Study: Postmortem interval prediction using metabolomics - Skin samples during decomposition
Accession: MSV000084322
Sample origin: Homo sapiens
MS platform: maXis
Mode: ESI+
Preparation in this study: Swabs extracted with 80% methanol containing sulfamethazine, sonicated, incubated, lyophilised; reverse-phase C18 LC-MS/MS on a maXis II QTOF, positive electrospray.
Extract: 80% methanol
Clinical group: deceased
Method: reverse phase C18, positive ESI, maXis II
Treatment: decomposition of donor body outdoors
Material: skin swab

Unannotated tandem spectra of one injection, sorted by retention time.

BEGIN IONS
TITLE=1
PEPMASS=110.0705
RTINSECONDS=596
99.5105 244
108.5222 281
110.0688 999
END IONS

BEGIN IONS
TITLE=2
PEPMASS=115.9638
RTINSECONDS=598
96.0890 50
111.9547 77
115.9611 999
END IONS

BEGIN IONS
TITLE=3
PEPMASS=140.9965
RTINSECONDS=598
82.0347 78
88.9375 225
97.9685 725
108.9564 307
113.9631 422
115.9811 78
116.9715 184
118.9350 184
118.9680 319
120.9529 213
125.9633 242
131.9706 999
135.9675 164
136.9531 397
END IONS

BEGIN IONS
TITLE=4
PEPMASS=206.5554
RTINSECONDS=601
105.0084 167
105.0315 999
106.0370 184
108.9753 237
125.9878 150
143.9942 896
150.9868 180
152.9659 104
155.9777 107
161.9994 247
180.0213 174
196.9359 147
197.0256 271
200.9783 241
END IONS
